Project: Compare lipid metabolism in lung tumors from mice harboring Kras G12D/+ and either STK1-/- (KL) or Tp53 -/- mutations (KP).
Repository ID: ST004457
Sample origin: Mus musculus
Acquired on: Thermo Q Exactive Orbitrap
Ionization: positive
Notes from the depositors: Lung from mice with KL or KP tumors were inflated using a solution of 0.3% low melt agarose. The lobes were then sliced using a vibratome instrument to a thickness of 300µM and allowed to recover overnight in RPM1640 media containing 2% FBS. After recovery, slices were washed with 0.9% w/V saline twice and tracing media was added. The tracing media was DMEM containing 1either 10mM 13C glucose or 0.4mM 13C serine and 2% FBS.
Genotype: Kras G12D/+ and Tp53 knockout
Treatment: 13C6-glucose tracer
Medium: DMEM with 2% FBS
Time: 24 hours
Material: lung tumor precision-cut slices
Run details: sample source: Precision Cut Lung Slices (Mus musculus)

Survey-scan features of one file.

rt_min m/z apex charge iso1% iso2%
11.88 690.543 4.2e7 - - -
11.88 769.606 2.2e7 - - -
11.88 770.609 2.0e7 - - -
11.88 1525.096 1.3e7 1 75 -
11.88 775.626 1.3e7 1 32 37
11.89 1519.142 1.0e8 1 86 43
11.90 771.613 2.6e7 1 67 84
11.90 767.599 1.5e7 - - -
11.90 1498.086 2.4e7 1 99 51
11.90 691.547 1.7e7 - - -
11.90 722.512 1.6e7 1 40 -
11.90 1522.086 1.2e7 1 91 60
11.91 1501.096 2.1e7 1 75 -
11.91 1474.083 1.2e7 1 99 47
11.92 740.523 2.7e8 1 44 13
11.92 743.533 7.5e7 1 44 11
11.92 835.595 1.8e7 1 59 -
11.94 716.523 1.9e8 1 42 11
11.94 692.559 8.1e7 1 41 11
11.94 719.533 4.6e7 1 34 9
11.94 832.585 3.6e7 1 48 -
11.97 790.538 4.6e7 1 47 13
11.97 793.548 1.9e7 1 41 17
11.97 948.784 1.3e7 1 33 -
11.97 808.585 3.0e8 1 50 17
11.97 811.595 2.3e8 1 45 14
11.97 749.580 4.1e7 1 40 -
11.97 751.601 2.5e7 1 49 4
11.97 1593.162 1.2e7 1 66 100
11.98 1571.170 1.4e7 1 90 50
11.99 947.781 2.3e7 - - -
12.00 784.585 4.7e8 - - -
12.00 787.595 3.9e8 1 44 13
12.00 746.570 1.7e8 1 46 12
12.01 769.548 4.6e7 1 45 13
12.02 766.538 2.0e8 1 44 13
12.02 900.802 3.0e7 1 62 21
12.03 742.538 1.3e8 1 41 -
12.03 745.548 3.7e7 1 35 -
12.03 714.619 1.4e7 1 52 -
12.03 716.559 2.7e8 1 44 -
12.04 731.607 1.7e8 1 45 11
12.04 674.512 3.0e7 1 46 9
12.04 834.601 1.5e7 1 50 -
12.04 837.611 1.2e7 1 56 28
12.05 790.574 1.7e8 1 53 13
12.05 718.575 1.6e8 1 45 11
12.06 520.509 9.2e7 1 35 7
12.06 1521.158 2.7e7 1 69 35
12.07 538.519 5.7e7 1 37 6
12.07 1518.148 2.8e7 1 98 -
12.07 1452.136 2.2e7 1 111 44
12.07 1450.123 1.4e7 1 97 -
12.08 745.606 3.4e7 - - -
12.08 1524.133 1.7e7 1 102 -
12.09 737.579 7.1e8 - - -
12.09 739.585 7.4e7 - - -
12.09 746.609 3.4e7 - - -
12.09 749.619 3.3e7 1 57 71
12.09 748.616 2.6e7 - - -
12.09 743.599 2.5e7 - - -
12.09 757.646 1.6e7 1 65 100
12.09 761.660 1.4e7 - - -
12.10 734.570 2.8e9 1 44 12
12.10 755.640 1.3e7 - - -
12.10 1468.133 4.4e8 1 90 45
12.10 753.633 1.4e7 - - -
12.11 738.582 2.9e8 - - -
12.11 744.602 3.0e7 - - -
12.11 740.589 2.5e7 1 70 90
12.12 1482.090 4.1e7 1 91 -
12.13 747.612 3.4e7 - - -
12.14 1500.137 5.1e7 1 101 55
12.15 748.527 1.6e8 1 48 12
12.16 766.574 2.4e8 1 49 -
12.16 772.585 1.8e7 1 47 -
12.16 692.522 1.2e7 1 51 -
12.17 1458.091 5.8e7 1 94 51
12.17 792.590 4.9e7 1 51 16
12.17 1472.050 1.2e7 1 121 -
12.17 742.574 1.2e8 1 46 -
12.18 724.528 6.7e8 1 47 -
12.18 727.537 2.0e7 1 24 -
12.19 1448.049 4.7e7 1 91 45
12.19 757.622 1.6e7 1 47 17
12.20 768.589 2.5e8 1 48 13
12.20 1494.149 5.5e7 1 89 51
12.20 1497.158 4.7e7 1 78 42
12.21 700.528 6.8e7 1 42 9
12.22 1484.106 4.3e7 1 98 73
12.22 774.542 2.9e7 1 46 11
12.22 1528.165 2.5e7 1 92 48
12.22 1504.159 1.6e7 1 86 60
12.23 744.590 9.5e7 1 45 11
12.24 763.595 6.6e8 1 41 12
12.24 1520.164 9.8e7 1 92 51
12.24 1523.173 9.8e7 1 79 38
12.24 771.621 1.8e7 - - -
12.24 777.642 1.4e7 - - -
12.24 770.618 1.3e7 - - -
12.25 760.585 1.6e9 1 47 15
12.25 773.628 2.0e7 1 68 97
12.25 772.625 1.7e7 - - -
12.26 726.543 2.4e8 1 46 11
12.26 729.553 2.5e7 1 37 10
12.26 818.606 2.3e7 1 54 19
12.28 718.539 1.4e8 1 43 11
12.28 721.549 3.2e7 1 36 -
12.29 702.544 2.9e7 1 47 12
12.30 750.544 1.5e8 1 50 10
12.30 733.622 3.8e7 1 44 11
12.31 540.535 3.7e7 1 34 9
12.31 900.802 1.4e7 1 62 -
12.31 794.606 2.1e8 1 50 13
12.32 783.638 2.7e7 1 53 19
12.33 849.764 1.8e7 1 50 16
12.34 834.601 2.5e8 1 52 15
12.34 752.560 8.2e7 1 48 13
12.34 837.610 7.4e7 1 47 12
12.34 770.606 5.8e7 1 42 10
12.34 803.632 2.5e7 1 53 13
12.34 861.669 1.3e7 1 52 15
12.37 792.554 1.8e8 1 52 15
12.37 795.564 4.4e7 1 39 13
12.38 748.585 6.2e7 1 46 14
12.38 751.595 2.3e7 1 44 13
12.39 810.601 7.7e8 1 51 18
12.39 813.610 3.2e8 1 45 17
12.39 1623.205 2.0e7 1 92 49
12.39 1620.195 1.7e7 1 109 71
12.40 1596.195 2.9e7 1 97 75
12.41 1575.204 2.2e7 1 76 47
12.41 1578.148 1.6e7 1 83 45
12.42 1528.170 2.8e7 1 102 47
12.42 1572.193 1.9e7 1 102 71
12.43 786.601 7.5e8 1 49 17
12.43 789.611 3.7e8 1 43 16
12.43 810.655 5.5e7 1 34 -
12.43 1554.146 1.7e7 1 115 64
12.44 1504.169 4.0e7 1 102 58
12.44 1536.100 2.1e7 1 88 47
12.44 1486.122 1.4e7 1 102 44
12.45 768.554 4.6e8 1 47 14
12.45 1436.143 2.6e7 1 84 -
12.45 718.575 7.7e8 1 45 -
12.45 809.653 1.0e8 - - -
12.45 771.564 5.8e7 1 41 18
12.46 1512.099 1.5e7 1 97 51
12.47 744.554 2.3e8 1 44 12
12.47 747.564 3.8e7 1 36 16
12.47 1438.156 2.1e7 1 74 -
12.47 738.543 1.9e7 1 45 -
12.47 1509.190 1.2e7 - - -
12.50 676.528 3.0e7 1 43 7
12.50 728.560 1.3e7 1 46 12
12.51 720.590 6.4e8 1 42 10
12.51 839.626 2.4e7 1 48 27
12.52 836.616 6.9e7 1 52 17
12.52 794.570 5.5e7 1 50 16
12.52 829.679 1.4e7 1 48 17
12.54 774.601 6.3e7 1 47 13
12.54 779.632 5.4e7 1 44 10
12.54 777.611 2.6e7 1 40 -
12.54 732.554 2.2e7 1 41 -
12.57 744.590 2.4e8 1 48 -
12.58 829.648 1.7e7 1 51 14
12.58 705.552 1.6e7 1 17 -
12.58 702.544 6.1e8 1 46 -
12.58 1404.080 3.0e7 1 86 44
12.60 755.568 1.2e7 1 35 20
12.61 706.541 2.2e7 1 52 15
12.62 746.606 4.5e8 1 48 12
12.62 709.551 2.0e7 1 43 12
12.62 608.525 1.3e7 - - -
12.64 815.627 5.0e7 1 47 24
12.65 704.559 1.0e8 1 44 12
12.65 818.606 3.2e7 1 51 -
12.65 812.616 1.9e8 1 51 17
12.65 759.638 1.8e8 1 49 14
12.65 663.454 1.0e8 1 48 10
12.65 796.622 9.4e7 1 48 15
12.65 770.570 6.4e7 1 44 13
12.65 799.631 1.4e7 1 44 23
12.66 776.559 1.7e8 1 51 -
12.67 755.579 2.1e7 1 42 -
12.68 682.541 4.8e7 1 46 14
12.68 548.540 2.8e7 1 44 10
12.68 685.551 2.7e7 1 43 11
12.68 566.551 2.6e7 1 41 9
12.71 720.555 1.3e7 1 46 15
12.72 762.601 6.9e8 1 48 14
12.72 765.610 4.0e8 1 44 13
12.72 794.606 1.1e8 1 51 -
12.72 1527.205 2.0e7 1 82 42
12.72 1524.196 1.5e7 1 95 58
12.72 794.709 1.8e7 1 46 16
12.73 752.559 4.4e8 1 48 -
12.73 820.621 2.7e7 1 52 -
12.73 800.616 1.3e7 1 53 17
12.73 1514.153 1.2e7 1 96 54
